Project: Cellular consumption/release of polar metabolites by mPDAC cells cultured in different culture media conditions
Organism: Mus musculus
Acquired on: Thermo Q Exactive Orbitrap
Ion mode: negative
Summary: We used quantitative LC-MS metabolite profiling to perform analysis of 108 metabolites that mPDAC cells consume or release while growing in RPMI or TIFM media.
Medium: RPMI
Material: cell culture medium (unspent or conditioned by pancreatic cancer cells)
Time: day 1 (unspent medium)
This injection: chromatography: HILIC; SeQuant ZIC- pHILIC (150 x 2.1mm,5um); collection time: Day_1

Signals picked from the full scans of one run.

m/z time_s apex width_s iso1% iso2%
205.037 584 1.0e5 21 - -
239.067 584 8.0e4 9 - -
136.053 584 6.9e4 28 - -
553.854 584 6.4e4 5 - -
177.042 584 6.4e4 42 - -
249.049 584 5.9e4 6 - -
257.035 584 4.8e4 28 - -
133.015 584 4.1e4 13 - -
180.067 584 3.9e4 18 - -
362.011 584 3.5e4 25 - -
145.033 584 3.4e4 11 - -
384.525 584 3.2e4 26 - -
90.972 584 3.2e4 19 - -
97.521 584 2.8e4 15 - -
75.477 584 2.3e4 15 - -
72.690 584 2.2e4 8 - -
123.049 585 1.7e5 26 - -
553.192 585 1.3e5 13 - -
145.054 585 1.2e5 14 - -
159.543 585 1.0e5 7 - -
356.092 585 9.5e4 15 - -
638.160 585 8.6e4 36 - -
227.067 585 7.8e4 11 - -
385.119 585 7.4e4 15 - -
184.074 585 5.6e4 24 - -
282.067 585 5.1e4 15 - -
417.191 585 4.8e4 18 - -
523.383 585 4.3e4 24 - -
166.063 585 4.2e4 7 - -
403.105 585 4.1e4 11 - -
436.949 585 3.3e4 13 - -
173.091 585 3.2e4 16 - -
113.226 585 2.7e4 41 - -
99.418 585 2.5e4 12 - -
372.133 586 1.5e5 8 - -
318.132 586 1.2e5 11 - -
335.097 586 1.1e5 7 - -
96.972 586 8.8e4 7 - -
535.159 586 8.2e4 8 - -
555.159 586 7.8e4 8 - -
203.022 586 7.5e4 9 - -
87.046 586 5.9e4 5 - -
184.063 586 5.3e4 39 - -
77.015 586 4.9e4 20 - -
248.074 586 4.8e4 22 - -
423.930 586 4.6e4 6 - -
469.738 586 4.5e4 20 - -
117.435 586 3.5e4 11 - -
137.025 586 3.4e4 7 - -
150.204 586 3.2e4 22 - -
201.636 586 2.6e4 16 - -
74.843 586 2.6e4 29 - -
96.132 586 2.3e4 15 - -
82.274 586 1.7e4 13 - -
481.168 587 1.1e5 8 - -
350.364 587 5.1e4 25 - -
554.163 587 4.6e4 8 - -
115.030 587 4.4e4 24 - -
133.056 587 4.3e4 15 - -
271.320 587 4.0e4 11 - -
81.046 587 3.8e4 8 - -
329.141 587 3.6e4 7 - -
301.903 587 3.6e4 21 - -
411.496 587 3.5e4 32 - -
128.692 587 3.3e4 28 - -
123.869 587 3.3e4 9 - -
89.206 587 3.1e4 28 - -
168.753 587 3.1e4 22 - -
87.592 587 2.8e4 20 - -
141.647 587 2.6e4 13 - -
86.021 587 2.3e4 11 - -
90.447 587 1.9e4 12 - -
181.040 589 7.4e4 12 - -
336.165 589 4.8e4 9 - -
486.184 589 4.8e4 8 - -
172.062 589 3.9e4 22 - -
237.872 589 3.5e4 36 - -
98.975 589 3.4e4 24 - -
248.417 589 3.1e4 8 - -
495.167 589 2.7e4 6 - -
121.235 589 2.7e4 26 - -
86.409 589 2.5e4 25 - -
74.207 589 2.4e4 16 - -
149.076 590 2.1e5 13 - -
138.971 590 8.5e4 93 - -
229.046 590 7.2e4 16 - -
109.041 590 5.8e4 14 - -
495.127 590 5.7e4 9 - -
829.245 590 5.4e4 19 - -
423.940 590 4.9e4 34 - -
244.966 590 4.3e4 12 - -
469.732 590 4.1e4 13 - -
464.075 590 3.8e4 11 - -
152.924 590 3.3e4 20 - -
85.181 590 3.3e4 18 - -
74.200 590 3.3e4 18 - -
97.521 590 3.2e4 16 - -
264.924 590 3.2e4 18 - -
74.217 590 2.9e4 15 - -
320.559 590 2.7e4 28 - -
158.588 590 2.4e4 18 - -
91.031 590 2.4e4 22 - -
72.391 590 2.4e4 28 - -
80.141 590 2.3e4 31 - -
683.180 591 1.7e5 12 - -
296.150 591 9.9e4 9 - -
463.116 591 9.3e4 12 - -
360.013 591 8.8e4 20 - -
159.546 591 6.7e4 8 - -
114.057 591 6.1e4 48 - -
125.902 591 4.8e4 29 - -
350.360 591 4.7e4 6 - -
300.081 591 4.5e4 12 - -
74.219 591 3.6e4 26 - -
256.744 591 3.5e4 21 - -
224.269 591 3.4e4 7 - -
555.108 591 3.3e4 12 - -
155.718 591 2.8e4 25 - -
98.816 591 2.5e4 16 - -
85.178 591 2.4e4 5 - -
293.101 592 1.3e5 14 - -
638.175 592 7.7e4 11 - -
201.073 592 6.3e4 12 - -
586.768 592 3.1e4 19 - -
80.966 592 3.0e4 7 - -
88.799 592 2.7e4 8 - -
395.749 592 2.6e4 8 - -
143.302 592 2.6e4 12 - -
145.047 593 1.7e5 8 - -
132.069 593 1.5e5 14 - -
127.062 593 1.2e5 15 - -
145.080 593 9.8e4 11 - -
145.072 593 9.6e4 9 - -
126.998 593 7.5e4 5 - -
157.052 593 3.8e4 76 - -
183.037 593 3.6e4 9 - -
109.239 593 2.8e4 27 - -
75.796 593 2.2e4 13 - -
178.073 594 2.1e5 20 - -
79.958 594 2.1e5 15 - -
308.080 594 1.3e5 18 27 -
123.903 594 1.2e5 111 - -
309.072 594 9.4e4 18 - -
115.004 594 7.7e4 12 - -
195.052 594 5.4e4 12 - -
119.018 594 4.9e4 12 - -
306.073 594 4.7e4 12 - -
865.160 594 4.4e4 14 - -
159.483 594 4.3e4 28 - -
212.052 594 3.6e4 14 - -
210.995 594 3.4e4 20 - -
136.864 594 3.3e4 15 - -
74.212 594 3.1e4 12 - -
85.193 594 2.7e4 12 - -
94.973 594 2.7e4 9 - -
98.809 594 2.5e4 7 - -
90.031 594 2.5e4 12 - -
85.194 594 2.4e4 7 - -
78.090 594 2.3e4 22 - -
126.009 596 1.9e5 17 - -
278.099 596 7.5e4 11 - -
279.009 596 5.7e4 12 - -
411.051 596 4.9e4 18 - -
167.255 596 4.6e4 12 - -
138.021 596 4.1e4 15 - -
94.968 596 2.2e4 15 - -
167.004 597 8.3e4 6 - -
126.015 597 7.7e4 16 - -
533.052 597 7.0e4 9 - -
267.093 597 4.9e4 17 - -
421.120 597 4.0e4 11 - -
142.052 597 4.0e4 33 - -
275.078 597 3.9e4 7 - -
350.365 597 3.0e4 11 - -
187.043 597 2.7e4 25 - -
87.046 597 2.4e4 44 - -
449.101 597 2.4e4 8 - -
313.096 598 9.0e4 18 - -
445.066 598 7.1e4 15 - -
405.033 598 6.6e4 11 - -
94.990 598 4.3e4 12 - -
385.054 598 3.5e4 20 - -
489.029 598 3.4e4 12 - -
423.935 598 3.3e4 19 - -
85.241 598 3.2e4 8 - -
128.004 598 3.2e4 9 - -
106.492 598 2.9e4 9 - -
687.960 598 1.9e4 11 - -
127.008 599 1.7e5 9 - -
277.117 599 1.3e5 13 - -
132.044 599 9.3e4 13 - -
127.019 599 7.4e4 9 - -
257.027 599 7.3e4 9 - -
511.069 599 5.6e4 8 - -
127.023 599 4.8e4 13 - -
335.048 599 3.8e4 8 - -
144.031 599 3.6e4 25 - -
112.132 599 2.6e4 6 - -
209.125 599 2.5e4 11 - -
99.009 599 2.4e4 14 - -
